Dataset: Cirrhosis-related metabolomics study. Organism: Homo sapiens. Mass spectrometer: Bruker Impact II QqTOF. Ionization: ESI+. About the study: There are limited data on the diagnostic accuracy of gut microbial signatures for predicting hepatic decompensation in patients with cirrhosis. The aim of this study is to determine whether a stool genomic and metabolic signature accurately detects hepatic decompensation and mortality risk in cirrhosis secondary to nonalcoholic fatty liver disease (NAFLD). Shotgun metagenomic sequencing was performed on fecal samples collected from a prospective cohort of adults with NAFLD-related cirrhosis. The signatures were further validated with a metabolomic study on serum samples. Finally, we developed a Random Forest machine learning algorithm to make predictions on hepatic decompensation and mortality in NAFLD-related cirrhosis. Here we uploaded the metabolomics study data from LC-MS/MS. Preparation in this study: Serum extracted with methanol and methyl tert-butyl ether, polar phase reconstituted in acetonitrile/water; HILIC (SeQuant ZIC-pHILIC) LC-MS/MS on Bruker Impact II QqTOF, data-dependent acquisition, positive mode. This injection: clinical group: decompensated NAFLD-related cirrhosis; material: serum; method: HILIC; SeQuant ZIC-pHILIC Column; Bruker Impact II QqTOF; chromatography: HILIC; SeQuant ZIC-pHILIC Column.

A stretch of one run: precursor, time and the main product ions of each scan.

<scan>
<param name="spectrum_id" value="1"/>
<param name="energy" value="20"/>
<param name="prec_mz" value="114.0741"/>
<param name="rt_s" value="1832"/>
<masses>114.071 70.068</masses>
<heights>100.00 90.43</heights>
</scan>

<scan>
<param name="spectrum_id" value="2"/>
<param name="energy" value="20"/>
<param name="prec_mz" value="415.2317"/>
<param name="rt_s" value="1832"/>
<masses>119.089</masses>
<heights>100.00</heights>
</scan>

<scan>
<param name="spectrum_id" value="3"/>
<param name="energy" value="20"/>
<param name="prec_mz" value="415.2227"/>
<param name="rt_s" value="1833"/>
<masses>119.090</masses>
<heights>100.00</heights>
</scan>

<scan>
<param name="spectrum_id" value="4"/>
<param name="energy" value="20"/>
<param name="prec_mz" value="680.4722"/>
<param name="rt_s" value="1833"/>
<masses>665.469 664.469 663.464 607.400</masses>
<heights>14.97 64.84 100.00 20.40</heights>
</scan>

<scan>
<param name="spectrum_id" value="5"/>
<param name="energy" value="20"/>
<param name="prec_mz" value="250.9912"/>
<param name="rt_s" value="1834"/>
<masses>250.995 241.993 223.983 196.972</masses>
<heights>42.92 94.34 100.00 42.19</heights>
</scan>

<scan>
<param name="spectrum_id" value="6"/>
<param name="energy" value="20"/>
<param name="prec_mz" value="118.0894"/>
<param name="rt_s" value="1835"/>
<masses>72.083</masses>
<heights>100.00</heights>
</scan>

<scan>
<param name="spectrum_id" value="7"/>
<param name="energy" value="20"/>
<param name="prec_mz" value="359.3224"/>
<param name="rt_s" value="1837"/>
<masses>163.080</masses>
<heights>100.00</heights>
</scan>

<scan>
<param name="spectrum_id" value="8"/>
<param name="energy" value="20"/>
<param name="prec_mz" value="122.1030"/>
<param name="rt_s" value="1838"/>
<masses>122.102</masses>
<heights>100.00</heights>
</scan>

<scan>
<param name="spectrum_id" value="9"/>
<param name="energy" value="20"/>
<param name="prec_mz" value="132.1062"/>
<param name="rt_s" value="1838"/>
<masses>86.100</masses>
<heights>100.00</heights>
</scan>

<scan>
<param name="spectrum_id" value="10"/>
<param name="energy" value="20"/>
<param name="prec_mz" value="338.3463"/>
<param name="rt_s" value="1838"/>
<masses>338.350 90.059</masses>
<heights>88.33 100.00</heights>
</scan>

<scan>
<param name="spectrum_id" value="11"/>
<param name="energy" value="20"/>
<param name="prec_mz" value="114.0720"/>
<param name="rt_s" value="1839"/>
<masses>114.070 70.068</masses>
<heights>100.00 63.53</heights>
</scan>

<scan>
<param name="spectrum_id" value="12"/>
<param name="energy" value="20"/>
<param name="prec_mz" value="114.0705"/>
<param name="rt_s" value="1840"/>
<masses>114.071 70.069</masses>
<heights>100.00 77.39</heights>
</scan>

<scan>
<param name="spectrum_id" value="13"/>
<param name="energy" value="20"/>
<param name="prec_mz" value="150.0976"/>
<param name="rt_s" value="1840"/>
<masses>150.096</masses>
<heights>100.00</heights>
</scan>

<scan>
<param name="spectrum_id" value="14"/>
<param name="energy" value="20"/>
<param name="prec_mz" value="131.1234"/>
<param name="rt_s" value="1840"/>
<masses>86.100</masses>
<heights>100.00</heights>
</scan>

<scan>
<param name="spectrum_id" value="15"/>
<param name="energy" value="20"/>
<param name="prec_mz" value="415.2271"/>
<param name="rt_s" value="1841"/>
<masses>119.090</masses>
<heights>100.00</heights>
</scan>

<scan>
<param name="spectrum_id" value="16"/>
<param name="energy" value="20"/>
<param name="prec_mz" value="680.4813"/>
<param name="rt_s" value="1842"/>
<masses>665.464 664.469 663.466 607.404</masses>
<heights>15.88 52.98 100.00 19.51</heights>
</scan>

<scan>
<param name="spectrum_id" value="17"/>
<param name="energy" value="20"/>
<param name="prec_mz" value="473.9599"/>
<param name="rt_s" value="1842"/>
<masses>464.967</masses>
<heights>100.00</heights>
</scan>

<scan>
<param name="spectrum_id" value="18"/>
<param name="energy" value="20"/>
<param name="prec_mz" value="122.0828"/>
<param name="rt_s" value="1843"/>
<masses>122.102</masses>
<heights>100.00</heights>
</scan>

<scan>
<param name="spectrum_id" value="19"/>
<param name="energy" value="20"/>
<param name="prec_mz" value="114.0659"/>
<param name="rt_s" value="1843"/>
<masses>70.069</masses>
<heights>100.00</heights>
</scan>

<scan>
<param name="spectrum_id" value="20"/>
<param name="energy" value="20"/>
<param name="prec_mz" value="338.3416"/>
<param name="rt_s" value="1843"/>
<masses>338.351</masses>
<heights>100.00</heights>
</scan>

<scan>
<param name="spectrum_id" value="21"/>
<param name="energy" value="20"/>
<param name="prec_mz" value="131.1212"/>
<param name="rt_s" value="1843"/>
<masses>86.101</masses>
<heights>100.00</heights>
</scan>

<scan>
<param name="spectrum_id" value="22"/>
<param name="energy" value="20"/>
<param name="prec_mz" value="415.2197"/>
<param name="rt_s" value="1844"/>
<masses>119.090</masses>
<heights>100.00</heights>
</scan>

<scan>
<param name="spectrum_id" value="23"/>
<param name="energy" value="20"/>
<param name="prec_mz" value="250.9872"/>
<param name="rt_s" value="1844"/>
<masses>241.993 223.983 196.971</masses>
<heights>60.99 100.00 37.62</heights>
</scan>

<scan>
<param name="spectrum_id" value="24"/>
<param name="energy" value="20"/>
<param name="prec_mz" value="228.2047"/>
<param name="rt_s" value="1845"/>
<masses>95.089 81.073</masses>
<heights>100.00 33.57</heights>
</scan>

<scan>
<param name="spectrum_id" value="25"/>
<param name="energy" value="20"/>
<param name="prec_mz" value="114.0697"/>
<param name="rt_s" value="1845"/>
<masses>114.070 70.069</masses>
<heights>100.00 72.46</heights>
</scan>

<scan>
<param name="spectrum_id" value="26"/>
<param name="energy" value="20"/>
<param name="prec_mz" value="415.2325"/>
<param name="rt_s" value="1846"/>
<masses>119.090</masses>
<heights>100.00</heights>
</scan>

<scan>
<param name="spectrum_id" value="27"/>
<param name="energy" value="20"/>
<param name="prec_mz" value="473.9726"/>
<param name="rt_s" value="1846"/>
<masses>464.965</masses>
<heights>100.00</heights>
</scan>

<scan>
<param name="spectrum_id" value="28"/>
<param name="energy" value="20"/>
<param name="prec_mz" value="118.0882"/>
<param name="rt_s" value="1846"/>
<masses>72.083</masses>
<heights>100.00</heights>
</scan>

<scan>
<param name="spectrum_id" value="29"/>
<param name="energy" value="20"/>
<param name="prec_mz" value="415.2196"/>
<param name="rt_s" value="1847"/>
<masses>119.090</masses>
<heights>100.00</heights>
</scan>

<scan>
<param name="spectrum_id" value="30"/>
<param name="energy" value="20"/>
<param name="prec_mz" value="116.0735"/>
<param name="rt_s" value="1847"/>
<masses>72.084</masses>
<heights>100.00</heights>
</scan>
